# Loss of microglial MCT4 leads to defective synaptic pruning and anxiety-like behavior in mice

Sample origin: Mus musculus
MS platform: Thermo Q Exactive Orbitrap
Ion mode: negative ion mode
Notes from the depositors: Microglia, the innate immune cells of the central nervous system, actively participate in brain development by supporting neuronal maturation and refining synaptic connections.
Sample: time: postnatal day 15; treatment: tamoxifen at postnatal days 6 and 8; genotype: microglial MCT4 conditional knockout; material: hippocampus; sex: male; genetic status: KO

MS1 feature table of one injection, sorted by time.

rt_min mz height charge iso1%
1.82 383.051 7.1e4 - -
1.82 295.137 5.7e4 - -
1.82 397.066 4.9e4 1 18
1.82 323.030 4.6e4 - -
1.82 369.035 4.1e4 - -
1.82 307.052 3.0e4 - -
1.82 135.044 3.0e4 - -
1.82 178.942 2.3e4 - -
1.82 321.068 2.1e4 - -
1.82 518.069 1.9e4 - -
1.82 303.961 1.7e4 - -
1.82 519.068 1.5e4 - -
1.82 499.989 1.3e4 - -
1.82 297.013 1.3e4 - -
1.82 299.121 1.2e4 - -
1.82 113.059 1.1e4 - -
1.82 227.201 9.3e3 - -
1.82 164.949 7.0e3 - -
1.82 322.886 7.0e3 - -
1.83 357.013 7.3e4 1 28
1.83 239.067 6.2e4 - -
1.83 337.045 3.6e4 - -
1.83 351.915 2.9e4 - -
1.83 374.992 2.8e4 - -
1.83 350.918 2.6e4 - -
1.83 393.962 2.3e4 - -
1.83 485.974 2.1e4 - -
1.83 392.965 1.9e4 - -
1.83 240.968 1.8e4 - -
1.83 174.055 1.5e4 - -
1.83 552.330 1.3e4 - -
1.83 484.976 1.2e4 - -
1.83 331.972 1.2e4 - -
1.83 470.960 1.1e4 - -
1.83 501.004 8.5e3 - -
1.83 602.345 6.1e3 - -
1.83 283.137 8.7e4 - -
1.83 238.968 7.3e4 - -
1.83 193.926 5.0e4 - -
1.83 220.996 4.6e4 - -
1.83 346.960 4.5e4 - -
1.83 151.039 4.4e4 - -
1.83 130.963 3.8e4 - -
1.83 360.976 3.7e4 - -
1.83 332.945 3.7e4 - -
1.83 239.061 3.5e4 - -
1.83 379.946 3.5e4 - -
1.83 364.933 3.3e4 - -
1.83 378.949 3.3e4 - -
1.83 365.931 3.1e4 - -
1.83 299.006 2.6e4 - -
1.83 318.929 2.3e4 - -
1.83 177.091 2.3e4 - -
1.83 191.983 2.2e4 - -
1.83 336.902 2.1e4 - -
1.83 275.929 1.8e4 - -
1.83 352.913 1.4e4 - -
1.83 148.918 1.4e4 - -
1.83 317.976 1.3e4 - -
1.83 116.948 1.3e4 - -
1.83 327.878 1.3e4 - -
1.83 504.945 1.3e4 - -
1.83 356.907 1.2e4 - -
1.83 342.891 1.2e4 - -
1.83 489.931 1.2e4 - -
1.83 316.978 1.1e4 - -
1.83 274.932 1.1e4 - -
1.83 500.006 1.1e4 - -
1.83 485.990 1.0e4 - -
1.83 104.927 1.0e4 - -
1.83 117.946 9.9e3 - -
1.83 387.882 9.1e3 - -
1.83 517.071 8.9e3 - -
1.83 233.867 8.8e3 - -
1.83 486.989 8.4e3 - -
1.83 232.869 6.2e3 - -
1.84 176.969 7.5e4 - -
1.84 162.933 3.9e4 - -
1.84 310.029 3.7e4 - -
1.84 89.924 3.1e4 - -
1.84 178.965 2.8e4 - -
1.84 119.961 2.2e4 - -
1.84 102.932 2.1e4 - -
1.84 204.991 1.7e4 - -
1.84 132.959 1.4e4 - -
1.84 199.169 1.2e4 - -
1.84 211.929 1.1e4 - -
1.85 225.061 9.8e4 - -
1.85 309.153 8.2e4 1 16
1.85 149.008 2.6e4 - -
1.85 178.947 1.7e4 - -
1.85 201.149 1.6e4 - -
1.85 380.944 1.4e4 - -
1.85 148.938 6.7e3 - -
1.86 236.977 8.1e4 - -
1.86 144.922 2.3e4 - -
1.86 135.970 2.2e4 - -
1.86 237.974 2.0e4 - -
1.86 141.091 1.8e4 - -
1.86 302.963 1.6e4 - -
